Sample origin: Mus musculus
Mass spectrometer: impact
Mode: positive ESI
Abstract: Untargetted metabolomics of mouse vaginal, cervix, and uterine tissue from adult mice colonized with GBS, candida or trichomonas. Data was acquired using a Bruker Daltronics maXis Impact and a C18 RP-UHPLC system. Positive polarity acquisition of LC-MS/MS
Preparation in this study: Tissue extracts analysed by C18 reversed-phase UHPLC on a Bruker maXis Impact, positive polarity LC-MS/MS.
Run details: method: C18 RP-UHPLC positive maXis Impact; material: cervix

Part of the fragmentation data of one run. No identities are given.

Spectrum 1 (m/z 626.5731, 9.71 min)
│ Mass │ rel_int │
│ 255.2307 │ 0.26 │
│ 256.2383 │ 0.07 │
│ 269.2469 │ 0.39 │
│ 270.2504 │ 0.07 │
│ 283.2617 │ 0.45 │
│ 284.2666 │ 0.09 │
│ 297.2780 │ 0.20 │
│ 311.2919 │ 0.05 │
│ 541.0091 │ 0.14 │
│ 559.0240 │ 0.04 │
│ 622.0296 │ 0.04 │
│ 623.0315 │ 1.00 │
│ 624.0327 │ 0.33 │
│ 625.0317 │ 0.07 │
│ 626.5745 │ 0.25 │

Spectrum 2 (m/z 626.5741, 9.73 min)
│ Mass │ rel_int │
│ 255.2314 │ 0.26 │
│ 256.2329 │ 0.05 │
│ 269.2469 │ 0.35 │
│ 270.2499 │ 0.10 │
│ 283.2624 │ 0.46 │
│ 284.2647 │ 0.10 │
│ 297.2780 │ 0.22 │
│ 476.9985 │ 0.06 │
│ 477.9845 │ 0.05 │
│ 541.0060 │ 0.11 │
│ 542.0133 │ 0.05 │
│ 623.0314 │ 1.00 │
│ 624.0323 │ 0.34 │
│ 625.0344 │ 0.04 │
│ 626.5707 │ 0.32 │

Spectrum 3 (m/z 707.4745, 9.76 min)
│ Mass │ rel_int │
│ 184.0722 │ 1.00 │
│ 185.0759 │ 0.04 │
│ 311.2927 │ 0.07 │
│ 707.4711 │ 0.32 │

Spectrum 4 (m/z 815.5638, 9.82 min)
│ Mass │ rel_int │
│ 86.0967 │ 0.03 │
│ 146.9811 │ 0.08 │
│ 164.0100 │ 0.02 │
│ 184.0726 │ 0.40 │
│ 185.0754 │ 0.03 │
│ 226.9510 │ 0.02 │
│ 447.2893 │ 0.02 │
│ 597.4835 │ 0.02 │
│ 631.5085 │ 0.02 │
│ 635.4653 │ 0.02 │
│ 721.4761 │ 0.03 │
│ 755.4938 │ 0.06 │
│ 756.5050 │ 0.02 │
│ 771.5092 │ 0.02 │
│ 780.5490 │ 0.07 │
│ 781.5522 │ 0.02 │
│ 782.5541 │ 0.02 │
│ 807.5848 │ 0.02 │
│ 812.5185 │ 0.05 │
│ 812.5917 │ 0.02 │
│ 813.5258 │ 0.05 │
│ 815.5633 │ 1.00 │

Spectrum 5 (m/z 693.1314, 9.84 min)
│ Mass │ rel_int │
│ 184.0724 │ 0.08 │
│ 311.2932 │ 1.00 │
│ 312.2955 │ 0.17 │
│ 693.1265 │ 0.06 │

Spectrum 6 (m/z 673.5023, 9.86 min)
│ Mass │ rel_int │
│ 184.0736 │ 0.03 │
│ 265.9691 │ 0.01 │
│ 335.2180 │ 0.06 │
│ 339.2809 │ 0.02 │
│ 391.2416 │ 0.03 │
│ 640.4440 │ 0.04 │
│ 653.4150 │ 0.02 │
│ 670.4595 │ 0.02 │
│ 671.4829 │ 0.06 │
│ 673.5025 │ 1.00 │

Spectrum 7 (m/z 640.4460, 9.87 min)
│ Mass │ rel_int │
│ 255.2323 │ 0.11 │
│ 281.2509 │ 0.05 │
│ 283.2627 │ 0.07 │
│ 309.2773 │ 0.06 │
│ 310.2842 │ 0.04 │
│ 311.2935 │ 0.06 │
│ 372.3472 │ 0.02 │
│ 637.4682 │ 0.02 │
│ 638.5755 │ 0.09 │
│ 638.7543 │ 0.07 │
│ 640.4472 │ 1.00 │

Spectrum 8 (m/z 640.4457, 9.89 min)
│ Mass │ rel_int │
│ 158.9660 │ 0.02 │
│ 253.2124 │ 0.01 │
│ 255.2329 │ 0.06 │
│ 281.2461 │ 0.05 │
│ 283.2644 │ 0.05 │
│ 309.2771 │ 0.04 │
│ 310.3040 │ 0.02 │
│ 311.2919 │ 0.07 │
│ 312.2973 │ 0.02 │
│ 333.1985 │ 0.01 │
│ 354.3380 │ 0.02 │
│ 637.4785 │ 0.02 │
│ 637.5367 │ 0.02 │
│ 638.5250 │ 0.02 │
│ 638.5734 │ 0.04 │
│ 638.7529 │ 0.04 │
│ 640.4478 │ 1.00 │

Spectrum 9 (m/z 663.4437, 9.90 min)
│ Mass │ rel_int │
│ 158.9651 │ 0.07 │
│ 226.9511 │ 0.16 │
│ 252.8760 │ 0.07 │
│ 281.2462 │ 0.17 │
│ 283.2625 │ 0.52 │
│ 284.2618 │ 0.07 │
│ 307.2617 │ 0.30 │
│ 309.2744 │ 0.05 │
│ 311.2938 │ 0.30 │
│ 622.0175 │ 0.06 │
│ 660.4177 │ 0.08 │
│ 661.4078 │ 0.05 │
│ 661.4648 │ 0.07 │
│ 661.5076 │ 0.07 │
│ 663.4448 │ 1.00 │

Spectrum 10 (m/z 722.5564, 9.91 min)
│ Mass │ rel_int │
│ 146.9804 │ 0.02 │
│ 184.0726 │ 0.06 │
│ 226.9507 │ 0.03 │
│ 339.3234 │ 0.01 │
│ 542.4870 │ 0.02 │
│ 578.5222 │ 0.04 │
│ 719.5005 │ 0.02 │
│ 722.5529 │ 1.00 │

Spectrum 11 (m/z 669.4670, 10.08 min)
│ Mass │ rel_int │
│ 158.9635 │ 0.08 │
│ 226.9497 │ 0.19 │
│ 265.9591 │ 0.03 │
│ 283.2594 │ 0.03 │
│ 311.2931 │ 0.06 │
│ 622.0267 │ 0.03 │
│ 666.5938 │ 0.02 │
│ 667.4292 │ 0.02 │
│ 667.6325 │ 0.02 │
│ 667.7681 │ 0.02 │
│ 667.9310 │ 0.05 │
│ 669.4675 │ 1.00 │

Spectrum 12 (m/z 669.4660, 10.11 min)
│ Mass │ rel_int │
│ 158.9639 │ 0.07 │
│ 226.9507 │ 0.13 │
│ 265.9629 │ 0.04 │
│ 283.2634 │ 0.02 │
│ 311.2950 │ 0.09 │
│ 312.2965 │ 0.02 │
│ 333.2008 │ 0.02 │
│ 622.0228 │ 0.03 │
│ 667.4298 │ 0.02 │
│ 667.9433 │ 0.03 │
│ 669.4660 │ 1.00 │
